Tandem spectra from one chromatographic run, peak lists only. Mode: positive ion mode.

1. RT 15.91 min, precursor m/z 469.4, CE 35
394.1, 999
457.5, 959
451.3, 765
303.4, 757
307.9, 634
412.0, 607
422.8, 414
384.8, 369
382.2, 303
452.3, 287
378.7, 260
195.0, 253
199.2, 201
320.5, 197
410.3, 172
460.9, 166
458.5, 160
277.9, 158

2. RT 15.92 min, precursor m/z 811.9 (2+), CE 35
736.8, 999
680.3, 624
737.5, 499
788.4, 183
1165.6, 178
723.0, 173
681.2, 158
666.2, 130
789.0, 120
794.0, 105
1164.6, 103
1166.6, 75
802.2, 74
1222.6, 73
1066.5, 66
667.0, 63
728.5, 47
1221.8, 46

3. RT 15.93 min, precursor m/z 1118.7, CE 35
1100.3, 999
854.1, 779
362.1, 694

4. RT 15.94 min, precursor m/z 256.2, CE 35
239.1, 999
102.1, 25
88.1, 21
130.2, 20
116.2, 15

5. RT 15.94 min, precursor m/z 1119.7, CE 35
1078.5, 999
996.8, 364
1101.4, 352
701.3, 166

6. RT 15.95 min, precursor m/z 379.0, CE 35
310.9, 999
310.0, 316

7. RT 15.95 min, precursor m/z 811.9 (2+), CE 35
736.8, 999
680.5, 589
737.6, 565
1165.6, 201
789.0, 162
666.3, 153
788.3, 128
722.8, 114
1066.5, 101
1166.6, 101
679.8, 93
793.7, 93
1164.4, 89
802.2, 87
1222.5, 74
723.5, 72
681.6, 64
728.1, 55

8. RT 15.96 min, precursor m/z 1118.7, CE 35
1086.4, 999
955.2, 661
615.2, 340

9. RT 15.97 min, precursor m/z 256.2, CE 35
239.1, 999
88.1, 22
130.2, 17
102.2, 11

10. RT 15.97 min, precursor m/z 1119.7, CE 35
1103.0, 999
422.3, 266
973.0, 247
1022.6, 92
910.4, 81
1091.6, 77

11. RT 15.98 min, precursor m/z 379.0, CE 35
311.0, 999
310.0, 316

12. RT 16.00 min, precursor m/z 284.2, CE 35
239.2, 999
248.1, 14

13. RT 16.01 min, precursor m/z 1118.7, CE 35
798.6, 999

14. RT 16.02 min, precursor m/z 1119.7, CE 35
1087.5, 999
569.1, 872
698.3, 809
810.9, 489
1101.7, 340
443.1, 142

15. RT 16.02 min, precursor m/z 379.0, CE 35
311.0, 999
310.0, 286

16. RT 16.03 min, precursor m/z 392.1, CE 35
245.1, 999
263.1, 130
374.1, 52
317.1, 46
149.1, 11
270.9, 10
308.2, 10

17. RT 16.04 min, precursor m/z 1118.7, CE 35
909.1, 999
622.5, 994

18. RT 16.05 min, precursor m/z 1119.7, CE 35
698.4, 999
888.2, 518
568.8, 192

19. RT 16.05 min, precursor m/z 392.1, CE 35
245.1, 999
263.1, 117
374.2, 57
317.2, 40
299.3, 10

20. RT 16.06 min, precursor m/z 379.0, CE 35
311.0, 999
310.0, 306

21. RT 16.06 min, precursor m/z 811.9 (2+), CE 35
736.8, 999
737.5, 600
680.3, 518
788.6, 278
1165.6, 227
680.9, 199
722.9, 160
666.3, 152
794.1, 91
1066.5, 89
1166.6, 80
1222.6, 78
1164.5, 77
802.2, 72
723.8, 71
666.9, 64
681.6, 62
728.2, 56

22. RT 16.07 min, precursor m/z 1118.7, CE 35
758.4, 999
499.4, 316

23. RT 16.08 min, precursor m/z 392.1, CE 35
245.1, 999
263.1, 147
317.1, 60
374.2, 49
149.1, 13

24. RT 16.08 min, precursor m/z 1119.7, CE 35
698.1, 999
526.3, 526
1044.3, 354

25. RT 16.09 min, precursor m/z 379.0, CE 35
310.9, 999
309.9, 315

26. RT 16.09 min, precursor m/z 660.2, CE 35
498.1, 999
369.1, 156
423.2, 28
350.9, 23
223.1, 20
481.2, 15
195.1, 14
360.1, 14
540.2, 14
642.5, 11
480.1, 11
433.2, 10
411.0, 10

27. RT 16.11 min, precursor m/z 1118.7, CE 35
609.3, 999
1043.8, 585
1037.1, 251

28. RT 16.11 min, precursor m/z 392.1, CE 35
245.2, 999
263.1, 151
317.2, 49
374.1, 37
162.2, 12
299.1, 12

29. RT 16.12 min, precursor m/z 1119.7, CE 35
1077.9, 999
470.1, 729
623.1, 636
910.8, 364
609.2, 334
1073.8, 197

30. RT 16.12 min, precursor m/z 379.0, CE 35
310.9, 999
310.0, 309

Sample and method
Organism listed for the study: Brassica oleracea var. capitata
Instrument: LTQ-FT (Thermo Fisher Scientific)
Sample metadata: cultivar: YR Seisyun; tissue: leaf; organism: Brassica oleracea var. capitata; treatment: 6t compost
Data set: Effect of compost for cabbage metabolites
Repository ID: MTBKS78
